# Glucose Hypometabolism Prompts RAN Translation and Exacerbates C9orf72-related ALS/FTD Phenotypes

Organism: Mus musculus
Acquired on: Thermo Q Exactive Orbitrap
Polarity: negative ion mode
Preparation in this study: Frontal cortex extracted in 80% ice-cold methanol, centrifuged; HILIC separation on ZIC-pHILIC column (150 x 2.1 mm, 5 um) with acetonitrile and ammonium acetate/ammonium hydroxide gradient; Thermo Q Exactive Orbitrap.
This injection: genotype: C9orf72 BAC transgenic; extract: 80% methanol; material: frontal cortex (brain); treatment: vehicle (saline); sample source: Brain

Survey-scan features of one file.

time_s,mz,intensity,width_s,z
676,174.017,5.3e6,11,-
676,102.056,4.8e6,8,1
676,322.077,1.6e6,12,1
677,175.024,2.8e8,15,1
677,359.042,1.7e7,13,1
677,358.046,4.4e6,13,-
677,115.003,2.9e6,15,1
677,87.009,7.2e5,30,1
677,344.059,6.2e5,11,1
677,350.049,5.8e5,18,-
677,190.035,5.5e5,15,-
677,375.002,3.8e5,8,1
678,351.056,2.1e7,12,1
678,393.013,3.6e5,11,-
679,119.035,4.7e6,7,-
679,175.017,1.9e6,12,-
679,112.051,1.5e6,21,-
679,373.038,5.5e5,8,-
680,174.017,4.4e6,19,-
680,175.084,7.0e5,11,-
681,547.120,4.8e5,11,1
683,119.035,5.0e6,8,-
683,155.001,2.2e6,82,-
683,160.061,1.4e6,9,1
684,89.024,7.2e6,18,-
684,367.051,2.0e6,24,1
684,101.024,1.2e6,18,-
685,385.062,1.0e6,22,-
685,382.550,8.6e5,14,1
686,89.024,6.7e6,4,-
686,88.040,1.2e6,6,-
687,308.062,3.5e6,9,1
687,324.057,4.1e5,14,-
688,115.003,2.8e6,9,-
688,363.073,1.0e6,14,1
688,114.019,9.7e5,6,1
688,287.049,9.3e5,9,-
688,328.973,5.7e5,12,-
690,132.030,1.7e8,12,1
690,88.040,1.6e6,9,-
690,214.033,3.9e5,12,-
691,133.033,7.5e6,12,1
691,119.035,5.3e6,5,-
691,287.017,2.5e6,12,1
691,141.017,1.4e6,24,1
691,364.994,7.4e5,12,1
692,110.985,1.4e7,12,1
692,78.959,2.0e6,9,-
692,244.022,1.5e6,9,1
692,274.104,1.2e6,11,1
692,132.025,1.1e6,11,-
692,114.019,8.9e5,9,1
692,132.069,6.0e5,6,-
692,131.989,5.3e5,13,-
692,225.061,4.7e5,13,1
693,239.077,6.7e7,12,1
693,179.056,3.6e7,12,1
693,218.067,2.9e6,11,1
693,222.977,2.3e6,7,-
693,282.944,1.5e6,8,-
693,215.032,1.1e6,13,1
693,285.001,9.9e5,11,1
693,266.004,4.2e5,9,-
693,190.951,3.5e5,7,-
694,291.048,2.9e6,8,1
694,188.962,2.4e6,9,-
694,266.939,7.1e5,11,-
694,303.012,5.3e5,13,1
696,130.087,7.5e5,38,-
696,379.068,3.5e5,12,-
697,273.038,1.2e7,10,1
697,231.062,2.5e6,10,1
697,129.019,2.2e6,26,-
697,449.070,1.0e6,8,1
697,367.104,7.4e5,8,1
697,87.009,6.5e5,28,-
697,252.004,4.4e5,8,-
698,89.024,5.7e6,4,-
698,364.088,8.3e5,10,1
698,320.075,6.2e5,10,1
698,165.019,5.7e5,19,1
699,78.959,1.6e6,16,-
699,115.003,1.1e6,10,-
700,188.056,2.2e7,10,1
702,140.012,3.0e7,12,-
702,281.030,2.3e6,10,1
702,261.072,1.2e6,11,1
703,222.015,3.9e5,15,-
704,89.024,6.8e6,6,-
705,161.045,5.9e6,10,1
706,135.030,1.5e6,25,1
706,382.100,7.1e5,10,1
706,204.051,6.6e5,9,1
706,300.048,5.2e5,22,1
706,360.070,4.5e5,7,-
706,370.030,3.6e5,10,1
708,89.024,5.3e6,5,-
708,304.043,8.4e5,6,-
708,347.038,7.6e5,7,1
708,248.983,5.6e5,7,-
708,312.025,4.6e5,9,1
709,171.006,1.3e7,11,1
709,229.011,9.2e6,11,1
709,343.020,2.3e6,6,1
709,401.025,1.3e6,7,1
709,363.033,8.1e5,6,1
709,207.014,4.8e5,26,1
709,381.043,3.9e5,6,-
710,156.030,4.1e5,6,-
710,350.072,3.8e5,9,-
710,281.044,3.4e5,10,-
711,141.017,1.4e6,19,-
711,130.087,6.7e5,18,-
713,346.054,3.4e6,12,1
714,89.024,6.0e6,12,-
715,119.035,5.2e6,25,-
715,404.059,9.4e5,11,1
717,130.051,1.5e7,6,-
717,558.063,1.3e6,16,1
717,173.976,6.1e5,7,-
719,174.029,1.8e6,12,-
719,173.727,5.9e5,11,-
719,174.357,5.6e5,11,-
719,124.040,3.7e5,127,-
720,349.088,4.1e6,16,1
720,175.038,3.1e6,13,-
720,256.043,5.6e5,17,-
721,174.040,8.6e8,16,1
721,371.070,2.0e6,14,1
721,88.040,1.5e6,12,-
721,190.015,3.9e5,21,-
722,130.051,1.6e7,8,1
722,114.019,6.9e6,14,1
722,156.030,5.0e6,17,1
722,115.003,1.9e6,16,1
722,112.040,1.8e6,16,1
723,174.047,2.3e7,5,-
723,174.049,6.7e6,6,-
723,174.051,3.5e6,5,-
723,174.101,3.0e6,13,1
725,89.024,5.6e6,17,-
725,119.035,4.6e6,11,-
726,128.035,7.1e6,155,-
726,323.028,1.0e6,13,1
726,174.058,4.2e5,13,-
728,129.019,6.8e5,7,-
728,131.035,4.1e5,25,-
729,426.021,3.0e6,13,1
732,333.059,1.1e6,11,1
732,174.103,5.8e5,7,-
732,161.045,3.9e5,16,-
733,445.052,2.0e6,12,1
733,344.038,5.1e5,12,1
733,168.991,3.8e5,12,-
738,141.017,1.6e6,22,-
738,209.030,5.9e5,20,1
738,302.533,3.6e5,14,-
738,173.981,3.5e5,5,-
739,96.969,4.9e6,4,-
739,606.073,4.0e6,11,1
739,347.039,2.9e6,10,1
739,116.072,5.0e5,100,-
742,272.017,1.6e6,7,1
742,78.959,1.5e6,4,-
742,101.024,7.6e5,12,-
742,445.016,7.0e5,9,1
743,288.996,4.9e5,9,1
743,307.007,3.7e5,9,1
744,229.011,2.7e6,16,1
744,132.946,4.2e5,6,-
744,224.023,3.8e5,11,-
745,194.946,6.2e7,12,1
745,96.969,6.2e7,15,1
745,176.936,2.0e7,12,1
745,78.959,3.3e6,14,-
745,174.947,1.2e6,19,-
745,216.928,6.1e5,15,-
745,156.990,5.3e5,19,-
745,314.905,5.1e5,20,-
747,292.923,1.7e7,12,1
747,390.900,2.0e6,14,-
747,101.024,7.9e5,9,-
747,488.876,5.0e5,12,-
748,326.988,1.9e6,12,1
748,414.845,9.6e5,12,-
748,322.044,5.1e5,12,-
749,512.822,1.3e6,15,1
749,178.972,7.4e5,29,-
749,610.799,4.1e5,20,-
750,73.029,9.1e5,10,1
750,96.966,4.0e5,13,-
750,214.996,3.7e5,11,-
752,117.019,3.9e7,13,1
752,89.024,5.3e6,8,-
752,412.882,4.1e5,25,-
753,147.030,1.8e7,13,1
753,119.035,5.6e6,324,-
753,129.019,2.0e6,15,1
753,245.006,7.2e5,13,1
753,99.009,5.0e5,15,-
